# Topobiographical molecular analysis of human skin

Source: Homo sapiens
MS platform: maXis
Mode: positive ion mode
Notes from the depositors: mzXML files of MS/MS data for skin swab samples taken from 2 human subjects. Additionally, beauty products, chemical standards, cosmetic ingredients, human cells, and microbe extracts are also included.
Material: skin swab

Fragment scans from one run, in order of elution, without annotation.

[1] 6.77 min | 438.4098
[113.1354,38] [133.0868,143] [170.0075,23] [177.1152,98] [178.1155,26] [195.1243,25] [221.1360,53] [221.1718,21] [223.1575,32] [239.1497,999] [240.1503,59] [241.1501,30] [264.2554,26] [271.2622,42] [315.2858,33] [340.2048,36] [341.2127,23] [353.2104,30] [417.2576,30] [421.3506,550] [422.3542,104] [423.3485,42]

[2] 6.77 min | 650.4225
[103.0202,181] [117.0724,138] [119.0173,80] [147.0471,229] [148.0533,99] [177.1127,91] [191.0731,175] [235.0985,201] [239.0963,80] [277.1405,71] [279.1282,106] [337.1046,999] [338.1064,227] [339.1088,78] [365.1383,65] [366.1441,69] [409.2343,58] [411.1999,134] [453.2490,641] [454.2567,117] [455.2480,56] [498.9855,56]

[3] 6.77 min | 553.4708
[117.0947,157] [133.0853,522] [134.0941,97] [161.1178,101] [177.1105,320] [183.2109,429] [205.0904,93] [221.1383,310] [233.0731,112] [265.1672,101] [271.2614,104] [283.1784,212] [309.1891,119] [315.2926,127] [327.1964,186] [330.6699,93] [337.1042,119] [371.2237,999] [372.2319,168] [428.2877,112] [465.3831,157] [509.9760,104]

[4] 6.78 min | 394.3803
[107.0696,22] [133.0878,105] [151.0961,34] [177.1132,31] [183.2110,24] [195.1225,999] [196.1243,22] [221.1412,21] [377.3260,454] [378.3263,60]

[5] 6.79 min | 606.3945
[101.0416,61] [103.0216,188] [117.0961,57] [145.0692,85] [147.0475,514] [189.0937,115] [191.0726,135] [205.1303,67] [221.0853,138] [235.1025,95] [239.0971,65] [266.1158,57] [277.1476,117] [279.1280,101] [365.1381,178] [366.1340,59] [367.1743,192] [409.2272,999] [410.2267,251] [411.2267,59] [547.2838,65] [571.3107,71]

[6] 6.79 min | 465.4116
[133.0849,349] [134.0896,50] [135.1010,52] [144.0784,48] [151.0951,52] [175.1006,48] [177.1119,185] [183.2094,79] [195.1193,144] [221.1365,85] [239.1481,87] [240.1473,55] [246.0686,57] [254.1498,50] [267.0263,57] [269.0185,48] [281.2504,50] [283.1746,999] [284.1829,74] [285.1835,52] [295.1975,52] [384.1926,55]

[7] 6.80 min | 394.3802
[97.0987,23] [127.1478,59] [128.1485,28] [133.0868,136] [134.0908,25] [144.0784,25] [151.0971,56] [159.1126,23] [160.0571,30] [177.1132,100] [183.2099,36] [195.1232,902] [196.1238,115] [213.0481,28] [253.1333,29] [309.2618,29] [337.1116,26] [374.2379,27] [377.2673,43] [377.3264,999] [378.3310,226] [379.3234,34]

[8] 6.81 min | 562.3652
[101.0448,83] [103.0195,102] [145.0714,102] [147.0478,353] [189.0950,162] [191.0773,97] [192.0688,105] [201.0697,74] [235.0990,262] [239.0944,102] [266.1140,111] [277.1509,91] [279.1251,165] [321.1685,77] [323.1502,94] [325.1944,145] [365.1392,114] [365.1992,999] [366.2000,341] [368.2232,80] [527.2960,91] [552.3190,83]

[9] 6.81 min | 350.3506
[89.0591,38] [127.1482,87] [133.0852,161] [134.0975,40] [151.0965,999] [152.0993,70] [179.0003,46] [184.2146,36] [217.1393,44] [224.0406,46] [307.2057,42] [328.0322,44] [333.2983,156] [334.3079,36] [348.2232,36]

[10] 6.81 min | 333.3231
[88.1158,36] [105.0317,316] [106.0352,73] [127.1504,75] [133.0884,36] [141.0704,40] [149.0599,999] [150.0624,236] [151.0955,127] [189.1617,33] [204.1405,47] [209.0618,38] [221.1010,52] [248.0093,33] [290.2052,42] [295.2146,33] [319.2224,33]

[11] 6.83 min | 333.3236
[105.0332,168] [127.1465,59] [133.0885,56] [149.0597,999] [150.0603,216] [151.0583,53] [151.0974,272] [227.2303,59] [257.0966,67] [294.1256,51] [301.2267,59] [314.0988,69] [331.1834,101]

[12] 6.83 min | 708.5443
[127.9392,55] [183.2146,49] [203.0679,49] [203.1444,51] [221.1806,44] [273.0642,42] [289.2052,42] [298.9431,49] [335.1465,57] [342.8637,49] [365.1352,999] [366.1388,378] [445.2325,46] [481.2451,62] [530.4140,51] [610.5928,62] [620.7312,51] [636.0528,44] [704.5528,68] [705.2593,60] [705.5569,164] [706.5562,60]

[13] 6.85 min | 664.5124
[107.0845,362] [129.0752,345] [133.0862,551] [151.0534,345] [175.1136,431] [177.1111,414] [254.9585,362] [295.2588,396] [301.1024,362] [349.2701,362] [349.6864,362] [360.2956,500] [365.1340,534] [385.1711,414] [415.1967,396] [443.3297,396] [467.1143,379] [517.8549,414] [660.5200,999] [661.4250,431] [661.5189,810] [662.4379,706]

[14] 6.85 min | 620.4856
[163.0695,500] [192.0962,642] [207.0941,475] [336.8194,475] [337.0979,999] [382.1566,595] [383.0551,475] [384.3637,595] [387.2577,547] [416.4861,475] [417.2371,547] [418.2665,642] [497.2989,500] [554.8823,500] [563.1044,595] [572.4615,666] [600.4948,523] [600.9227,595] [609.7626,595] [612.0872,500] [617.8563,571] [618.6187,595]

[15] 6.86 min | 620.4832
[117.0875,965] [123.1076,724] [127.1466,999] [130.9798,758] [155.0953,793] [183.0936,689] [184.2145,689] [241.2424,689] [272.9001,896] [273.2714,793] [305.1356,827] [305.8271,930] [307.0976,689] [317.2926,793] [377.2209,724] [389.6563,724] [402.9318,930] [407.2217,724] [421.3333,724] [542.3271,896] [548.3215,930] [549.3649,724]

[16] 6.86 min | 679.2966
[140.0779,27] [145.0131,29] [271.1457,27] [291.2208,26] [298.0809,39] [317.2006,29] [336.8524,26] [337.1043,425] [338.1016,129] [364.7821,29] [365.0897,29] [365.1342,999] [366.1401,288] [367.1424,95] [368.2995,26] [418.1964,26] [418.2249,27] [443.3132,26] [470.3476,26] [505.3349,26] [659.4655,34] [677.4689,26]

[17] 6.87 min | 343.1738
[92.1019,58] [105.0332,396] [106.0351,119] [128.9736,61] [152.1993,58] [162.8107,79] [163.0251,52] [163.0764,999] [164.0763,125] [253.1744,64] [285.1821,61] [321.8066,67] [323.2314,55] [326.0293,64] [341.2125,67] [341.2601,50]

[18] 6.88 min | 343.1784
[103.0756,66] [105.0334,616] [136.1198,69] [162.1594,66] [163.0163,75] [163.0753,999] [164.0781,242] [164.1505,63] [165.0817,66] [197.0107,79] [201.0218,72] [206.1026,60] [263.1835,79] [277.2132,63] [279.2299,60] [281.2086,75] [297.1823,69] [313.1905,69] [323.0849,63] [340.7245,66] [341.2659,63]

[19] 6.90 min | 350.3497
[107.0702,79] [109.1002,79] [119.0883,94] [133.0864,153] [151.0963,999] [152.0961,75] [177.0928,82] [177.1139,86] [183.2110,123] [205.1218,109] [267.9466,71] [287.0959,79] [303.1626,71] [310.2277,79] [333.3068,116] [334.3018,82]

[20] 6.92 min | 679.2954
[164.0741,41] [243.0896,36] [257.8177,37] [282.2749,36] [296.9696,46] [325.1287,36] [337.1048,716] [338.1084,95] [346.2298,36] [347.9968,36] [364.0494,32] [364.7174,32] [365.1356,999] [366.1404,297] [367.1535,36] [367.2604,32] [368.1455,47] [386.0489,39] [445.1823,36] [447.9218,44] [453.2906,34] [677.4864,120]

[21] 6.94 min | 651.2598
[100.0857,20] [120.9726,24] [151.0901,26] [160.9941,21] [163.0801,25] [164.0791,46] [173.1642,21] [218.7919,22] [251.9988,27] [256.7683,20] [323.2527,21] [335.2194,26] [336.0062,21] [337.1043,999] [338.1077,128] [339.1122,72] [365.1323,107] [371.2549,23] [434.0637,23] [609.2425,22] [634.3340,22] [648.4092,30]

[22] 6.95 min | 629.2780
[105.0369,552] [106.0385,605] [127.1466,552] [133.0909,605] [161.0271,526] [163.0749,999] [165.0843,605] [188.8938,552] [223.1266,579] [261.1107,579] [290.8308,631] [290.8817,579] [322.1957,657] [337.1105,526] [381.3490,579] [538.7863,605] [566.0862,631] [608.4580,631] [611.4977,579] [612.4356,552] [624.0604,657] [625.4470,605]

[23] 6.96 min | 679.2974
[240.9801,30] [275.1879,30] [280.2243,35] [285.0714,36] [304.3790,29] [333.1442,39] [337.1048,658] [338.1094,111] [339.1142,30] [363.1132,30] [365.1361,999] [365.4091,32] [366.1395,191] [366.2077,39] [367.1380,29] [485.1193,29] [503.3079,33] [522.6174,30] [535.2199,30] [663.4594,21] [677.4672,60]

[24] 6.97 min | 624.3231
[95.0524,84] [105.0338,408] [163.0745,999] [164.0799,118] [171.1244,68] [207.0646,78] [212.1437,87] [221.1171,327] [223.1310,78] [223.8177,75] [249.9673,75] [257.2723,75] [311.2568,75] [337.1066,121] [369.1296,134] [370.1389,84] [428.1786,72] [523.2542,72] [556.3361,75] [581.2845,121] [617.1557,72] [621.4682,93]

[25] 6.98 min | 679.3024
[124.0848,43] [177.1008,45] [181.0494,45] [221.1396,43] [243.7444,55] [309.1960,53] [311.2899,51] [321.3898,45] [329.3482,69] [337.1046,748] [338.1066,112] [339.1137,63] [362.3058,47] [365.1355,999] [366.1395,345] [367.1449,106] [368.1320,57] [462.1007,47] [561.4410,47] [667.4576,55] [675.9892,55] [676.9948,55]

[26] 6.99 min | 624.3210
[105.0328,426] [106.0358,85] [132.0562,61] [159.1253,67] [163.0748,999] [164.0781,131] [175.1508,61] [182.0191,61] [209.0419,85] [221.1152,222] [245.1994,67] [261.1169,67] [365.1318,137] [369.1303,171] [370.1255,122] [427.1726,64] [487.3661,67] [495.3550,67] [581.2708,82] [607.2327,94] [616.4544,88] [622.0333,64]

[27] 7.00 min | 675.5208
[124.0818,82] [127.1489,37] [133.0854,36] [149.0582,39] [155.1028,36] [161.1155,37] [163.0780,70] [177.1087,86] [177.8637,48] [218.1574,37] [243.0972,42] [257.2245,39] [320.1825,36] [333.1871,48] [337.1054,537] [338.1075,61] [347.0335,40] [365.1367,999] [366.1363,95] [440.3754,40] [509.3616,39] [673.0067,37]

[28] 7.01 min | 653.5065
[102.0667,25] [124.0758,21] [133.0874,36] [135.0986,21] [177.1060,29] [337.0349,29] [337.1050,999] [338.1079,358] [339.1114,67] [365.1331,42] [462.2884,22] [608.1586,24] [634.7801,21] [644.9485,41] [645.4547,29] [647.9233,21]

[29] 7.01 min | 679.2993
[105.0328,37] [177.1122,59] [218.8450,38] [221.1483,35] [232.1301,35] [287.3014,43] [328.2663,34] [336.1850,35] [337.1044,463] [338.1078,90] [352.2457,56] [365.1359,999] [366.1391,239] [367.1427,58] [390.1786,43] [397.1653,34] [462.1174,38] [535.9421,34] [625.6804,35] [669.4541,37] [674.4615,38] [676.4902,37]

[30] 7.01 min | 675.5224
[102.0707,43] [133.0886,83] [147.0531,41] [149.0611,48] [159.1176,40] [163.0721,112] [193.1643,41] [234.0851,41] [236.0759,40] [243.0981,47] [324.9819,41] [333.1819,67] [337.1057,639] [343.1601,57] [365.1356,999] [366.1367,109] [375.1924,43] [488.9278,40] [641.3999,41] [668.5876,40] [673.0835,43] [673.4785,69]

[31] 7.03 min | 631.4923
[102.0647,43] [124.0824,45] [133.0828,72] [144.0784,91] [177.1152,76] [251.7495,52] [261.1095,174] [287.0812,54] [287.1227,43] [337.1069,85] [409.1261,110] [410.1377,93] [507.2010,88] [508.2038,47] [622.9174,86] [622.9501,155] [623.4517,119] [623.9299,66] [625.4210,116] [628.4088,50] [629.2384,999] [629.4398,60]

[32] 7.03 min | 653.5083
[111.0820,23] [133.0829,22] [152.1870,23] [177.1127,39] [292.0934,22] [301.1750,24] [308.8807,21] [314.3053,21] [337.1038,999] [338.0431,28] [338.1099,413] [339.1118,39] [339.2996,22] [341.2458,28] [365.1357,37] [448.2291,25] [575.4438,25] [617.8516,29] [634.1288,22] [638.8392,24] [644.2026,22] [647.4163,22]

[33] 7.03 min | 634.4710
[102.0687,116] [131.0640,198] [133.0868,280] [144.0803,108] [166.0923,155] [178.1141,116] [243.1496,263] [288.6882,125] [335.2085,112] [337.1045,271] [375.2192,112] [377.2131,194] [421.2393,181] [487.3264,108] [491.5957,112] [617.3328,108] [622.9363,215] [623.9407,142] [631.4496,999] [631.9516,852] [632.4561,448] [632.8877,125]

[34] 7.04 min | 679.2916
[198.1034,27] [261.1455,37] [275.1020,30] [283.0572,27] [287.1429,29] [297.2336,27] [315.1746,30] [337.1042,680] [338.1071,108] [338.2478,29] [339.1082,80] [364.7780,30] [364.8238,28] [365.1353,999] [366.1376,297] [367.1412,103] [368.1697,30] [614.3722,29] [625.3918,30] [653.6135,32] [677.3441,38] [677.4733,46]

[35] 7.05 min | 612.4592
[127.1421,124] [133.0890,236] [144.0756,111] [177.1112,163] [215.1311,124] [221.1400,159] [337.1060,137] [352.2233,120] [395.3711,202] [396.3711,146] [531.3823,266] [532.3804,193] [533.3796,133] [589.0358,116] [600.9323,176] [601.4213,193] [603.3948,124] [603.9062,120] [609.4301,493] [609.9343,892] [610.4362,999] [610.9311,292]

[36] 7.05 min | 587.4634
[102.0697,333] [111.0794,347] [124.0802,749] [133.0860,930] [146.1166,375] [177.1113,625] [177.1589,319] [243.1609,319] [299.0566,319] [349.7758,333] [377.2115,569] [393.8042,319] [472.7914,333] [472.9990,319] [494.3063,361] [509.3989,527] [547.3302,347] [578.9048,958] [579.4211,694] [579.9069,999] [581.3798,319] [585.1238,388]

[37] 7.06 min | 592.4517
[122.0685,52] [133.0829,88] [155.0977,61] [177.1143,77] [232.1210,65] [289.1625,74] [337.0973,151] [352.7534,70] [374.2767,54] [376.7190,59] [377.2176,65] [484.2694,63] [581.3853,185] [581.8887,137] [588.9304,74] [589.3704,175] [589.8090,54] [589.9006,999] [590.1076,72] [590.4020,833] [590.5004,54] [590.9009,461]

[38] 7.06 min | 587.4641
[102.0667,818] [103.0372,238] [133.0817,580] [260.9110,295] [295.1633,257] [334.1860,257] [365.1300,285] [377.1128,276] [377.2113,314] [471.3313,323] [472.2901,276] [493.4094,257] [534.8732,285] [570.3944,333] [576.3076,304] [578.9045,999] [579.4097,742] [579.9144,257] [580.4137,476] [581.8935,257] [585.8360,257] [585.8893,266]

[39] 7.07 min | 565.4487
[102.0672,170] [131.0700,213] [133.0848,398] [135.0989,144] [155.1077,165] [177.1087,159] [197.2256,138] [239.1531,149] [349.7870,170] [393.7963,144] [404.6898,149] [458.7852,239] [461.2645,149] [461.7712,149] [537.3240,154] [547.9817,144] [556.8951,999] [557.4020,691] [557.8977,197] [557.9501,144] [559.3729,351] [559.8748,159]

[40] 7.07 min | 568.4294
[133.0885,133] [155.0953,69] [177.1054,101] [252.1693,81] [309.1829,123] [329.3099,99] [333.2080,86] [365.1374,113] [377.2131,121] [415.8131,74] [459.2960,165] [556.8983,143] [557.3956,274] [557.6260,74] [557.8940,116] [559.3752,220] [559.8745,141] [565.4108,657] [565.9114,999] [566.4128,583] [566.6443,74] [566.9205,86]

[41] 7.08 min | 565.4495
[102.0665,110] [111.0749,106] [124.0825,106] [133.0865,309] [144.0722,150] [166.0846,110] [177.1104,171] [240.1196,110] [241.2579,106] [287.1772,122] [289.1581,130] [329.3051,146] [365.1264,215] [377.2134,118] [385.2416,106] [459.3092,106] [553.3662,118] [556.8996,999] [557.4000,755] [557.9022,366] [559.3685,646] [559.8774,276]

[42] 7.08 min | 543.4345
[102.0679,143] [117.0927,138] [122.0598,149] [124.0804,159] [133.0871,223] [155.0991,143] [177.1122,186] [298.1599,149] [308.2242,138] [327.2116,149] [333.1926,276] [334.1889,128] [337.1086,191] [374.2686,175] [383.2461,138] [436.7692,143] [505.3573,149] [534.8819,999] [535.3859,297] [535.8845,239] [537.3615,446] [537.8685,324]

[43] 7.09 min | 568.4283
[102.0667,74] [133.0843,163] [177.1146,114] [188.1003,74] [251.1253,103] [252.1599,80] [274.1808,77] [295.6965,86] [391.3547,74] [462.2457,74] [526.9626,74] [556.8978,312] [557.3998,172] [557.8981,152] [558.4017,120] [559.3624,132] [559.8754,129] [560.3709,114] [565.4106,573] [565.9100,999] [566.4119,524] [566.9139,275]

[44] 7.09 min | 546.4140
[113.1326,56] [117.0921,60] [133.0849,133] [177.1115,91] [241.2528,58] [243.1518,75] [285.2749,104] [287.1812,60] [330.2326,56] [337.1075,172] [450.7858,75] [460.3069,68] [534.8870,372] [535.3846,301] [535.8825,239] [537.3647,166] [537.8604,172] [543.2397,54] [543.3966,999] [543.8989,995] [544.4001,432] [544.9091,112]

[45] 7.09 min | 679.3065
[115.0760,25] [188.9457,24] [236.9810,26] [238.1456,26] [266.8768,26] [283.1710,25] [320.9761,21] [337.1035,525] [337.1554,26] [338.1101,79] [339.1146,20] [365.0100,23] [365.1370,999] [365.6827,28] [366.1380,293] [367.1394,51] [496.8781,21] [557.3882,35] [646.2686,24] [677.3676,32]

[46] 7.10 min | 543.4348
[102.0658,101] [133.0835,179] [144.1023,104] [175.0954,88] [177.1133,212] [221.1414,130] [233.0824,101] [274.1729,88] [285.2779,91] [289.1602,176] [328.2844,91] [337.1031,221] [377.2210,150] [428.2598,238] [498.4930,173] [507.5186,94] [534.8842,999] [535.3834,830] [535.8875,273] [536.3948,189] [537.3616,391] [537.8599,195]

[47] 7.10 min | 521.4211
[102.0651,60] [117.0962,54] [124.0781,54] [133.0871,249] [146.0950,54] [177.1123,137] [298.1772,54] [352.2533,58] [365.1393,103] [372.2750,60] [377.2212,56] [414.2496,69] [414.7578,90] [415.2565,69] [512.8679,999] [513.3727,605] [513.8701,259] [515.3463,322] [515.6858,58] [515.8474,116] [516.3560,116] [516.3950,66]

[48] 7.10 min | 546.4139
[102.0647,102] [133.0852,272] [222.1385,88] [233.0787,124] [337.1023,498] [338.1046,148] [349.7802,88] [374.2726,102] [377.2074,148] [408.3783,88] [532.8856,113] [534.8798,519] [535.3848,289] [535.8797,272] [536.3955,155] [537.3640,349] [540.5368,134] [543.3954,999] [543.8965,674] [543.9785,102] [544.3997,286] [544.8989,124]

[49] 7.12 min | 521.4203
[124.0781,122] [133.0859,191] [146.0915,71] [177.1104,102] [221.1348,186] [241.2512,102] [243.1548,71] [286.2778,97] [287.1465,79] [317.6966,71] [329.3084,94] [364.8391,76] [414.7607,314] [417.2437,135] [418.3023,82] [419.2289,71] [501.0042,76] [512.8715,999] [513.3727,749] [513.8822,329] [515.3459,591] [515.8568,112]

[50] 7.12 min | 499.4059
[102.0695,63] [117.0935,78] [133.0873,70] [177.1109,85] [197.2257,52] [221.1370,64] [254.1422,61] [285.2762,50] [329.3037,69] [333.1890,61] [392.7429,75] [393.7530,67] [395.2264,61] [481.2549,59] [482.3366,64] [490.8575,999] [491.3594,458] [491.8633,116] [492.3678,53] [493.3322,271] [493.8369,207] [494.3397,61]

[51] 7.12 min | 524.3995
[133.0855,313] [166.0847,129] [194.0469,134] [201.1628,124] [232.1422,129] [254.1397,134] [327.7658,134] [414.7593,129] [501.3336,139] [504.3700,194] [512.8703,646] [513.3697,547] [513.8655,298] [514.8868,129] [515.3448,661] [515.8462,442] [516.8668,144] [521.3832,999] [521.8817,840] [522.3173,134] [522.3851,288] [522.8892,308]

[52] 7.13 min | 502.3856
[133.0843,257] [146.0950,106] [177.1127,151] [264.1941,103] [329.3102,136] [333.1900,115] [362.2119,139] [392.7489,342] [406.2433,115] [471.3258,121] [482.3376,263] [490.8603,939] [491.3578,875] [491.8557,242] [492.3606,121] [493.3349,890] [493.8362,599] [494.3387,106] [499.3700,999] [499.8710,866] [500.3762,487] [500.8746,291]

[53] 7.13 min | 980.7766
[93.0700,827] [119.0840,827] [159.1127,792] [178.0838,723] [191.0808,723] [195.1175,757] [218.1338,930] [225.1551,999] [262.1136,689] [349.6570,757] [353.2391,723] [401.2453,757] [431.2764,861] [469.9209,757] [526.3330,757] [610.1757,723] [660.8725,827] [663.1389,757] [828.0615,723] [828.3361,896] [855.8463,792] [963.6967,757]

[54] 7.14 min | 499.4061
[117.0886,70] [124.0780,44] [133.0856,105] [177.1117,64] [261.1072,100] [265.1620,76] [276.1529,58] [296.2300,48] [328.2590,66] [347.3147,53] [392.7450,66] [395.2214,140] [482.3401,59] [482.3961,56] [490.8561,999] [491.3568,509] [491.8598,237] [492.3728,76] [493.3341,543] [493.8384,269] [494.3349,58] [496.4326,48]

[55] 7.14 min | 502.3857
[133.0860,264] [221.1365,149] [232.1253,139] [254.1307,94] [306.1610,104] [333.1876,142] [333.2347,166] [341.2349,108] [374.2493,101] [384.2357,153] [392.7528,153] [471.3312,156] [481.2575,94] [490.8597,999] [491.3544,343] [491.8619,340] [493.3331,441] [493.8390,201] [494.8280,125] [499.3701,687] [499.8715,402] [500.3745,284]

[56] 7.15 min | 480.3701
[117.0906,132] [133.0865,376] [141.1120,121] [210.1153,135] [254.1402,241] [298.1667,135] [362.2177,170] [370.7325,126] [371.2413,126] [373.2100,232] [373.7176,194] [468.8440,999] [469.3438,358] [469.8484,173] [470.3518,132] [471.3220,922] [471.8250,435] [472.3224,191] [477.3585,647] [477.8605,429] [478.3582,270] [478.8630,173]

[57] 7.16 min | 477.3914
[133.0857,115] [139.1429,40] [146.1020,41] [177.1094,56] [197.2201,46] [210.1172,44] [276.1485,41] [327.7550,40] [337.1007,41] [347.2333,43] [361.7315,63] [362.2200,121] [362.7278,43] [370.7341,102] [373.2149,63] [468.8453,999] [469.3472,609] [469.8475,159] [471.3214,402] [471.8238,181] [472.3257,87] [472.8329,41]

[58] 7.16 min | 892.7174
[94.0740,509] [103.0736,470] [116.9628,431] [133.0903,587] [165.0664,509] [167.0907,451] [177.1172,744] [283.1811,490] [323.1600,470] [329.3300,686] [485.2549,509] [600.5529,686] [625.2877,607] [636.3398,431] [659.8098,646] [697.2111,470] [805.6489,470] [856.4049,490] [874.6146,451] [875.6240,999] [876.6266,568] [890.7118,587]

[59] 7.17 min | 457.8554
[177.1111,105] [221.1366,103] [232.1326,146] [285.2768,97] [308.2207,90] [325.2966,93] [340.2063,107] [348.7108,93] [351.2033,210] [351.6973,86] [435.7807,119] [438.3230,92] [446.8304,524] [447.3316,444] [447.8322,226] [449.3096,999] [449.8079,356] [450.3122,282] [450.8165,82] [455.3429,166] [455.8461,222] [456.3478,138]

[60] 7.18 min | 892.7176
[117.0919,266] [129.0663,480] [133.0853,280] [178.1130,346] [219.1158,253] [271.0410,266] [285.2863,346] [389.2524,280] [401.8072,346] [428.2057,266] [441.2729,280] [459.3094,280] [515.6859,306] [541.2444,333] [624.4777,280] [721.3362,306] [721.4697,266] [722.1000,266] [848.1970,266] [875.6251,999] [876.6430,426] [877.6575,320]

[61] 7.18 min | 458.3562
[133.0826,135] [141.9645,85] [177.1156,103] [188.1007,103] [285.2791,146] [286.2745,89] [329.3097,117] [335.7587,96] [340.7100,92] [348.7170,128] [351.7147,89] [352.2272,110] [397.8037,92] [427.2804,89] [446.8306,188] [447.3311,306] [449.3092,999] [449.8106,384] [450.3178,153] [455.3342,156] [456.3475,178] [456.8454,117]

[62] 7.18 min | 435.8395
[110.1056,101] [124.0781,98] [133.0863,159] [168.0250,98] [210.1183,145] [210.9550,94] [265.1714,101] [329.1460,101] [329.1847,311] [329.6860,239] [415.2539,112] [416.2969,116] [416.8087,138] [421.3494,119] [424.8237,214] [425.3198,358] [425.8170,228] [426.8202,101] [427.2968,999] [427.7960,489] [428.3024,279] [433.3325,166]

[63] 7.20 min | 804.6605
[117.0660,123] [133.0889,318] [146.1262,151] [177.1126,128] [188.1485,117] [196.0212,134] [196.1214,128] [221.1364,117] [262.1877,140] [285.2780,246] [293.1763,463] [309.1903,162] [330.2073,128] [374.3302,117] [414.2657,140] [476.2523,117] [485.3014,195] [547.4042,162] [563.7703,123] [787.5756,999] [788.5814,435] [789.5753,195]
